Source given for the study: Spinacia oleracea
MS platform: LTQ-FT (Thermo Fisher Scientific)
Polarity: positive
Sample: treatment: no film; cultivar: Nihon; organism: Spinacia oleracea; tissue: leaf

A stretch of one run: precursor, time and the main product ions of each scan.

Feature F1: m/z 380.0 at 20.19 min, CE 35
217.0[1]
310.1[5]
311.1[18]
312.0[100]

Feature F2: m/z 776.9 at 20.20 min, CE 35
606.9[100]
682.3[37]
718.7[24]
721.2[35]
736.2[27]
741.3[28]
742.8[26]
744.0[43]
748.2[36]
752.0[35]
758.3[27]
760.0[69]

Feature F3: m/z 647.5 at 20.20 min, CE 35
557.4[38]
606.8[100]
611.8[71]

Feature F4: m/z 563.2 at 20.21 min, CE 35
191.3[18]
210.3[18]
213.7[41]
217.3[20]
241.2[24]
266.1[16]
272.5[40]
300.7[20]
307.2[44]
314.2[21]
315.2[20]
345.0[52]
351.5[11]
370.1[31]
383.4[87]
386.3[22]
388.2[35]
401.4[45]
402.4[17]
432.1[14]
432.8[68]
454.1[19]
460.0[21]
471.2[73]
474.1[33]
475.5[53]
477.4[53]
497.3[40]
500.6[59]
503.9[100]
526.2[52]
534.0[72]
534.8[66]
545.1[28]
545.7[77]
556.4[9]

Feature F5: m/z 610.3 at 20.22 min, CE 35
174.1[3]
192.2[2]
195.1[18]
196.2[2]
215.2[1]
224.2[3]
236.2[9]
336.2[2]
337.2[2]
348.2[2]
353.2[1]
354.3[1]
365.2[14]
366.3[5]
368.2[13]
369.3[3]
380.2[2]
397.3[96]
398.3[25]
404.2[2]
413.3[1]
434.2[3]
435.2[1]
436.2[13]
437.1[4]
448.2[100]
449.2[25]
560.2[1]
577.2[20]
578.2[9]
591.2[2]
592.2[4]

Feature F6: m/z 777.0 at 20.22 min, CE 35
606.8[89]
607.6[41]
693.9[28]
714.2[49]
721.0[42]
729.3[36]
743.8[48]
745.0[31]
748.5[44]
751.9[100]
758.0[40]
759.7[57]
760.4[43]

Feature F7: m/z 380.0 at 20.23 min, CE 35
217.1[2]
310.0[8]
311.2[39]
312.0[100]

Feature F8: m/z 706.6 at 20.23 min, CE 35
593.2[22]
607.0[100]
612.6[22]
658.4[29]
665.7[30]
682.3[27]
683.4[39]
684.4[25]
689.2[24]
690.7[33]

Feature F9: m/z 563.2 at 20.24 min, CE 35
249.1[5]
268.7[30]
306.9[7]
315.3[5]
338.1[21]
339.4[28]
340.4[11]
342.4[17]
343.1[7]
370.8[16]
387.4[20]
396.4[11]
431.1[12]
456.4[21]
469.9[11]
501.3[8]
502.9[17]
503.7[37]
513.1[13]
517.6[40]
519.4[6]
525.6[20]
527.5[11]
531.9[32]
533.9[8]
544.3[100]
545.3[17]
546.1[19]

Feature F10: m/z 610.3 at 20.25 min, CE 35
174.2[3]
192.1[2]
195.1[21]
196.2[2]
215.1[1]
224.2[3]
236.1[9]
242.1[2]
334.1[1]
336.2[2]
337.1[2]
348.3[2]
353.2[1]
354.3[1]
365.2[15]
366.2[5]
368.2[12]
369.3[2]
380.1[2]
397.2[94]
398.2[27]
404.1[3]
413.2[2]
434.2[4]
436.2[13]
437.2[3]
448.2[100]
449.3[28]
560.2[1]
577.2[23]
578.3[13]
591.6[4]
592.3[3]

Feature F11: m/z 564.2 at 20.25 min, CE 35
161.0[29]
187.1[11]
222.1[12]
223.2[10]
231.6[20]
253.4[11]
322.2[33]
339.3[26]
351.3[15]
399.3[12]
415.3[100]
447.2[45]
475.7[10]
483.6[31]
500.1[24]
506.3[58]
521.2[29]
532.6[43]
534.9[59]
536.6[15]
543.1[50]
545.9[14]
546.6[50]
550.8[32]

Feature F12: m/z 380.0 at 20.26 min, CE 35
217.1[2]
309.9[7]
311.1[36]
311.9[100]

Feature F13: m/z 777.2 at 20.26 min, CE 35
601.0[46]
606.8[100]
607.7[35]
682.4[39]
699.2[30]
713.6[43]
721.2[38]
725.4[30]
741.3[36]
748.2[72]
749.6[40]
752.1[45]
755.8[34]
760.0[87]
764.6[36]

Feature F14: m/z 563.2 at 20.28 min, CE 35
184.3[20]
225.0[52]
315.3[87]
343.3[56]
355.1[70]
384.1[27]
397.1[15]
401.4[34]
405.2[16]
425.6[27]
426.4[27]
431.2[46]
432.7[12]
474.3[8]
475.0[14]
489.7[68]
495.1[99]
519.2[24]
527.6[73]
531.2[32]
534.0[100]
535.5[35]
545.4[54]

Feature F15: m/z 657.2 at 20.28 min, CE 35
263.1[11]
301.1[19]
317.9[15]
333.2[100]
397.1[7]
481.2[69]
491.4[2]
495.1[100]
508.1[13]
517.3[5]
524.8[11]
526.2[20]
528.0[3]
575.8[20]
580.0[6]
580.9[35]
589.8[8]
593.0[8]
600.7[16]
601.8[13]
608.9[35]
613.2[7]
625.1[19]
628.7[4]
637.9[3]
639.4[30]
643.1[3]

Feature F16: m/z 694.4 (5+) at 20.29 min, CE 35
394.3[1]
491.4[1]
561.6[6]
563.8[1]
564.5[1]
593.9[3]
596.5[1]
629.0[6]
732.4[2]
748.4[4]
760.7[3]
778.5[8]
789.0[1]
792.8[5]
793.6[5]
797.1[24]
798.1[6]
807.4[3]
809.6[1]
817.0[6]
820.7[1]
821.5[100]
836.6[2]
841.5[2]
845.6[18]
846.5[5]
852.7[1]
856.5[1]
871.6[2]
894.1[5]
895.1[2]
942.7[3]
943.7[1]
1026.3[4]
1027.1[6]
1102.4[2]

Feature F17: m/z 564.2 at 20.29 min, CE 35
181.5[5]
193.5[4]
299.1[15]
314.3[10]
316.3[9]
330.2[10]
350.9[6]
359.1[18]
369.1[10]
383.3[10]
393.1[34]
414.9[17]
431.1[8]
433.2[28]
441.7[15]
444.3[38]
446.9[7]
451.1[11]
453.5[16]
459.8[34]
462.6[11]
492.5[41]
496.5[48]
499.0[20]
534.1[10]
536.9[13]
538.7[38]
545.7[24]
546.4[32]
547.8[100]
554.6[8]

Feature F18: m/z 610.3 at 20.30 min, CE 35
174.2[3]
192.1[3]
195.1[18]
196.2[3]
215.2[1]
224.2[3]
236.2[10]
237.3[1]
333.1[1]
336.2[2]
337.2[1]
348.4[1]
353.2[1]
354.1[1]
365.2[15]
366.2[6]
368.1[12]
369.3[2]
380.2[2]
397.2[99]
398.2[24]
404.3[2]
413.2[2]
434.2[3]
436.1[14]
437.2[2]
448.2[100]
449.3[23]
560.3[2]
577.2[22]
578.3[9]
591.3[3]
592.2[3]

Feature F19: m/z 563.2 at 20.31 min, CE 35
177.1[9]
199.2[9]
210.1[17]
227.2[13]
246.0[6]
260.5[20]
267.1[11]
315.3[16]
320.9[5]
342.8[22]
343.4[39]
344.6[14]
349.2[33]
391.5[24]
398.4[14]
401.0[70]
431.6[31]
432.9[19]
443.3[18]
449.6[9]
484.4[7]
490.9[14]
505.7[10]
508.7[23]
518.9[58]
531.0[36]
531.9[12]
534.0[100]
541.6[16]
544.9[51]
545.5[4]
547.1[24]
550.6[33]
553.9[81]

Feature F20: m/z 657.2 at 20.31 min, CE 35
292.1[11]
312.2[17]
328.9[3]
333.2[100]
375.2[5]
395.2[4]
427.2[8]
428.3[6]
465.2[9]
480.0[9]
481.1[17]
485.3[4]
495.1[73]
515.2[10]
523.5[12]
528.3[14]
537.7[4]
544.2[6]
611.5[4]
612.3[14]
615.7[8]
625.2[10]
627.3[71]
628.2[5]
631.3[5]
637.2[14]
638.9[45]
639.8[6]
640.4[5]

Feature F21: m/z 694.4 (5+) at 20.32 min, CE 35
394.4[2]
561.6[5]
564.1[1]
593.9[2]
596.9[1]
628.8[9]
748.3[3]
749.2[2]
760.8[6]
778.4[6]
787.8[1]
793.0[8]
793.9[2]
797.0[21]
797.9[4]
807.0[2]
809.5[1]
816.9[8]
817.6[1]
818.6[1]
821.4[100]
822.5[2]
823.4[1]
836.5[2]
841.5[2]
845.6[18]
846.4[4]
871.7[3]
893.9[3]
894.5[4]
895.3[3]
942.5[4]
976.3[1]
1026.5[5]
1027.5[3]
1288.4[1]

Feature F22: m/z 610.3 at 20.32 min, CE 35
174.1[3]
192.1[3]
195.1[18]
196.1[2]
215.2[1]
224.1[3]
236.2[9]
237.2[2]
336.3[2]
337.2[1]
348.3[3]
365.2[13]
366.3[6]
368.1[13]
369.2[3]
380.3[2]
397.2[97]
398.3[26]
404.2[2]
413.2[2]
434.2[2]
436.1[12]
437.1[2]
448.2[100]
449.2[23]
560.2[1]
577.2[23]
578.2[8]
591.2[2]
592.2[3]

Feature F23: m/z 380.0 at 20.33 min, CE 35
310.0[8]
311.0[26]
312.0[100]

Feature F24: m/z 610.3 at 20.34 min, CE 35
174.2[3]
192.1[2]
195.1[17]
196.1[2]
215.2[1]
224.2[3]
236.2[11]
237.3[1]
334.1[1]
336.2[2]
337.2[2]
348.3[2]
353.1[1]
354.3[1]
365.2[14]
366.2[6]
368.2[11]
369.3[3]
380.2[2]
397.2[100]
398.3[24]
404.2[2]
413.2[2]
434.2[3]
436.1[12]
437.2[3]
448.1[100]
449.2[25]
560.2[1]
577.2[21]
578.3[10]
580.2[1]
591.2[2]
592.3[3]
593.3[1]

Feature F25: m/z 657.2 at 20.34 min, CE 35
238.0[7]
245.4[11]
252.2[16]
263.3[20]
318.1[20]
333.0[100]
344.1[5]
358.0[9]
410.0[6]
442.1[6]
446.2[7]
480.1[6]
481.2[5]
490.3[9]
494.2[31]
495.2[62]
509.3[7]
526.2[10]
527.0[5]
527.8[10]
532.6[11]
545.1[17]
548.5[13]
557.1[28]
563.8[27]
567.3[6]
571.1[10]
592.3[12]
613.3[18]
620.6[15]
621.4[6]
625.6[15]
633.4[26]
639.4[32]
640.7[71]
643.2[7]

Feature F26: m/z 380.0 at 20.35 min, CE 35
310.1[13]
311.3[50]
312.0[100]

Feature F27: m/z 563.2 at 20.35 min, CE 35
177.1[10]
227.6[15]
237.4[16]
307.4[11]
351.9[40]
359.1[10]
383.1[7]
388.0[31]
395.1[20]
399.6[12]
401.2[20]
404.6[35]
434.0[17]
446.4[12]
461.0[25]
468.7[34]
475.3[72]
480.8[53]
484.0[31]
484.8[10]
488.8[32]
497.9[35]
503.4[19]
519.6[33]
520.4[27]
530.3[13]
533.7[100]
534.4[68]
540.6[9]
545.2[24]
547.2[30]
553.3[53]

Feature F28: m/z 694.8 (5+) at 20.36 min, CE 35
394.4[2]
561.4[3]
564.1[2]
594.0[2]
596.9[2]
614.2[9]
628.9[8]
675.6[2]
677.3[2]
732.3[3]
748.5[6]
758.1[2]
760.0[2]
761.0[2]
778.5[7]
793.0[10]
797.1[26]
798.0[6]
802.8[2]
805.9[2]
807.1[3]
809.7[2]
817.0[6]
818.7[18]
819.6[2]
821.5[100]
822.5[2]
836.6[2]
841.5[3]
845.3[12]
846.1[11]
894.0[3]
895.0[4]
942.5[2]
1014.4[2]
1027.3[5]

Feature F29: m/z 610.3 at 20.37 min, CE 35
174.2[3]
192.2[2]
195.2[17]
196.2[2]
224.3[3]
236.2[9]
336.2[2]
337.3[1]
348.2[3]
354.4[1]
365.2[15]
366.3[5]
368.2[9]
369.2[3]
380.3[1]
397.2[100]
398.2[23]
404.3[2]
413.3[2]
434.3[3]
436.1[12]
437.1[3]
448.1[94]
449.2[24]
560.2[1]
577.2[22]
578.3[9]
591.2[2]
592.2[3]

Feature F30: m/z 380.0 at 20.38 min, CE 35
310.1[9]
311.3[38]
312.0[100]

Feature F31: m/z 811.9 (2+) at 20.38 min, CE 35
308.2[2]
456.2[2]
658.1[2]
666.1[13]
667.0[20]
671.7[2]
680.1[32]
681.0[65]
683.0[2]
714.6[2]
723.2[23]
723.9[4]
727.7[3]
728.3[8]
729.1[3]
736.7[41]
737.5[100]
780.2[2]
781.1[3]
788.8[24]
794.0[12]
994.4[2]
995.5[3]
996.4[2]
1065.4[3]
1066.4[8]
1067.4[6]
1137.4[2]
1164.5[6]
1165.5[16]
1166.5[18]
1167.4[4]
1221.5[4]
1222.4[9]
1223.5[12]
1224.6[3]

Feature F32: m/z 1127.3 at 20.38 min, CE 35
624.1[1]
639.4[2]
657.5[2]
662.9[2]
723.7[3]
770.7[2]
863.9[3]
901.6[1]
951.6[4]
995.5[2]
997.4[1]
998.4[2]
1038.8[2]
1040.3[7]
1050.9[3]
1051.6[2]
1066.7[5]
1068.4[100]
1069.6[20]
1083.0[1]
1098.4[1]
1106.6[2]
1107.8[3]
1108.6[27]
1109.7[5]

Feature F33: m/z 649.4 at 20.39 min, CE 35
289.0[8]
360.0[7]
413.5[9]
561.1[18]
611.9[10]
615.0[15]
632.3[19]
633.8[100]
634.6[24]

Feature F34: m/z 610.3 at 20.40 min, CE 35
174.2[3]
192.1[2]
195.2[18]
196.2[1]
224.2[3]
236.2[10]
237.2[1]
242.1[1]
333.2[2]
334.2[1]
336.2[3]
337.1[2]
348.2[2]
353.3[1]
354.3[2]
365.2[14]
366.2[4]
368.1[12]
369.2[3]
380.1[2]
397.2[100]
398.3[26]
404.3[2]
413.2[2]
434.2[3]
435.5[2]
436.2[12]
437.1[3]
448.2[99]
449.1[24]
560.9[1]
577.2[22]
578.2[9]
591.2[2]
592.3[3]

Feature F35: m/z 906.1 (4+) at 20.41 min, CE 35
836.6[8]
865.1[13]
874.1[15]
882.2[8]
889.1[12]
1007.1[8]
1016.3[10]
1017.0[8]
1018.0[8]
1032.1[9]
1033.3[9]
1066.9[11]
1076.0[15]
1077.0[8]
1078.6[15]
1081.9[39]
1082.8[29]
1083.9[8]
1088.5[95]
1103.5[8]
1108.8[8]
1109.7[9]
1115.3[75]
1115.9[19]
1121.1[62]
1121.9[100]
1126.7[9]
1127.5[8]
1131.9[11]
1138.6[15]
1158.3[12]
1159.1[27]
1164.8[10]
1170.3[29]
1171.1[16]
1525.1[9]

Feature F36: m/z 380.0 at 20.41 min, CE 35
310.0[8]
311.1[33]
311.9[100]

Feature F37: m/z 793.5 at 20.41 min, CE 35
747.8[76]
771.7[45]
774.3[100]

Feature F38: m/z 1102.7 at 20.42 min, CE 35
339.2[9]
340.3[3]
391.3[4]
392.3[4]
485.4[15]
486.3[21]
487.3[4]
504.4[4]
505.3[5]
536.2[3]
537.3[3]
598.1[2]
599.2[4]
607.2[7]
608.1[7]
632.3[6]
633.2[3]
638.2[3]
647.3[17]
648.2[32]
665.2[65]
666.2[100]
712.4[3]
731.4[2]
746.5[2]
764.7[3]
834.1[4]
860.5[5]
876.5[4]
891.6[3]
892.4[8]
893.4[6]
971.4[4]
989.3[4]
1044.3[15]
1084.6[39]

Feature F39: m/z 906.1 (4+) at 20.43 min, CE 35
817.6[9]
825.6[11]
836.9[9]
878.2[15]
885.9[12]
890.4[8]
930.7[8]
994.9[7]
1016.2[12]
1027.5[6]
1039.6[8]
1044.8[13]
1064.8[7]
1070.0[6]
1073.0[16]
1076.5[19]
1082.4[29]
1083.6[8]
1088.3[46]
1089.0[32]
1092.5[9]
1105.5[7]
1109.1[8]
1110.1[20]
1113.4[6]
1114.9[23]
1115.9[43]
1121.2[100]
1121.9[94]
1126.5[11]
1132.0[18]
1140.3[10]
1153.0[8]
1159.7[14]
1164.5[30]
1170.7[61]

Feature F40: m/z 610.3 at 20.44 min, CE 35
174.2[3]
192.1[2]
195.1[19]
224.2[3]
236.2[9]
237.2[2]
242.1[1]
334.3[1]
336.2[2]
337.3[1]
348.2[2]
353.2[1]
365.2[14]
366.2[6]
367.6[2]
368.2[10]
369.2[2]
380.3[2]
397.2[94]
398.2[26]
404.3[2]
413.2[2]
434.2[3]
435.4[1]
436.2[11]
437.2[3]
448.2[100]
449.3[27]
560.1[2]
577.2[23]
578.2[8]
591.2[3]
592.3[3]
593.4[2]
